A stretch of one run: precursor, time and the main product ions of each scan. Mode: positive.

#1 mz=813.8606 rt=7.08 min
         m/z           RA
      86.099            2
     125.000            6
     184.074          100
     185.076           31
     525.374            2
     811.037           14

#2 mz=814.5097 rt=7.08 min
         m/z           RA
     125.000            3
     184.073          100
     185.076           26
     186.078            9
     812.028            3

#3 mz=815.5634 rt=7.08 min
         m/z           RA
     125.002            4
     184.074          100
     185.077           36
     186.078           23
     187.078            4
     813.025            4
     813.090            4

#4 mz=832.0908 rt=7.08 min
         m/z           RA
     184.073           26
     185.073            5
     186.078            8
     526.721            3
     528.337            8
     529.330            8
     689.966            6
     832.097          100

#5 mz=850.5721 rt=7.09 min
         m/z           RA
     184.073           32
     185.075            3
     281.054            2
     667.530            4
     667.572            2
     768.599            8
     790.473            2
     790.502            5
     790.550            2
     791.502           31
     791.531            2
     839.634            9
     839.682            2
     850.568          100

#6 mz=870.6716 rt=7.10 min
         m/z           RA
     184.073           13
     810.040            2
     812.616          100

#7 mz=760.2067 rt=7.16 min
         m/z           RA
      86.099            2
     125.000            5
     184.074          100
     185.077            2
     339.277            1
     741.608            1
     741.630            4
     757.228            3
     757.254            2
     758.204            1

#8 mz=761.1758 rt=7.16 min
         m/z           RA
      86.099            2
     125.001            6
     184.073          100
     185.077           15
     186.075            2
     742.626            9
     758.236            2

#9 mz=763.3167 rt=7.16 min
         m/z           RA
      86.098            3
     125.001            6
     184.073          100
     185.079            7
     492.358            2
     760.191            2
     760.287            2
     761.177            5
     761.637            2

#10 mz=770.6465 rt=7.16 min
         m/z           RA
     125.000            1
     184.073           58
     502.327            2
     629.549          100
     768.159            2

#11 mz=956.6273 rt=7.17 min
         m/z           RA
     184.073           12
     762.601          100
     956.629           23

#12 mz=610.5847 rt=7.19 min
         m/z           RA
      59.064            5
     313.264           16
     337.273           18
     338.279           11
     339.284           11
     355.067           15
     575.490          100
     593.497           22
     610.578           10

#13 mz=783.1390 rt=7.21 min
         m/z           RA
     184.074          100
     185.082           10
     599.544           18
     641.554           37

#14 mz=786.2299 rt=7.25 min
         m/z           RA
      86.099            2
     125.000            4
     184.074          100
     185.077            1
     708.565            1
     767.642            4
     783.173            2

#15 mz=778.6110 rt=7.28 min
         m/z           RA
     184.073            3
     294.316            4
     307.298            3
     361.271           18
     387.288          100
     389.304            7
     392.292           42
     418.305           12
     484.283            2
     510.297            7
     579.531           10
     637.552           63
     720.546            4
     760.562            3

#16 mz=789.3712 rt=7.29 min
         m/z           RA
      86.098            2
     125.000            5
     184.073          100
     185.076           11
     786.114            2
     787.109            4

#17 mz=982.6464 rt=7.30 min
         m/z           RA
     184.073           13
     788.613          100
     982.641           21

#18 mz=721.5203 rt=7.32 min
         m/z           RA
     579.533           11
     580.538          100

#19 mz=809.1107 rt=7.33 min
         m/z           RA
     184.074           62
     185.075            7
     624.577            4
     625.570          100
     628.614           52
     749.557           61
     749.580           38
     749.613           14

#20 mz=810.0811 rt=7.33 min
         m/z           RA
     184.072           63
     185.070            6
     185.100            3
     579.588            5
     626.496           15
     626.562           10
     626.590           58
     626.626           15
     627.589           20
     750.575          100
     751.534            6
     810.079           23

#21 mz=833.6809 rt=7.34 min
         m/z           RA
     125.001            2
     184.074           13
     610.594            2
     639.503            2
     650.581           64
     774.573          100
     814.630           11
     831.005            2

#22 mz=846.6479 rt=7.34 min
         m/z           RA
     184.073           19
     650.573            1
     650.595            1
     663.601            1
     774.590            1
     787.558            3
     788.615           61
     789.066            1
     790.624            1
     791.434            1
     843.927            1
     846.635          100

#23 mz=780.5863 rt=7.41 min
         m/z           RA
     146.984            1
     184.073            5
     337.277            2
     362.274            1
     392.296            1
     575.499            3
     597.487            4
     605.555            4
     639.568           55
     721.482           10
     721.517            2
     721.595            4
     778.093            2
     780.584          100

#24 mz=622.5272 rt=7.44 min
         m/z           RA
      95.084            6
     111.122            2
     325.273           44
     325.302            3
     335.259            4
     337.274          100
     337.310            8
     587.495           97
     587.519           70
     605.513           27

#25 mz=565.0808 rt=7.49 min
         m/z           RA
     116.970            1
     118.981            1
     195.036           35
     268.952            2
     310.993            5
     329.006           15
     371.056          100

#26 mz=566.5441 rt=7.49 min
         m/z           RA
     195.037            4
     236.241           79
     264.266           37
     371.047            5
     372.061           25
     530.537           29
     548.534          100
     548.568           12

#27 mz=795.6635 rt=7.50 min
         m/z           RA
     184.075            4
     612.567           56
     736.563          100
     793.101            3

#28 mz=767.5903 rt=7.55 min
         m/z           RA
     184.072           30
     203.178           31
     330.273            8
     361.275           57
     362.278          100
     406.307           85
     407.308           83
     485.285           10
     485.304           10
     582.539           20
     582.558           14
     626.559           17
     626.569           14
     707.492           12

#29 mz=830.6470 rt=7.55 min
         m/z           RA
     184.072           95
     185.076           11
     650.602            5
     771.485            9
     772.618          100
     828.040            4

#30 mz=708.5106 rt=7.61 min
         m/z           RA
     383.148            3
     439.200            2
     439.216            2
     495.268           10
     495.307            4
     551.333           33
     607.391           40
     607.429            5
     663.452           80
     685.447           10
     708.510          100

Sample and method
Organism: Homo sapiens
Material: plasma
Method: QTOF positive mode
Title: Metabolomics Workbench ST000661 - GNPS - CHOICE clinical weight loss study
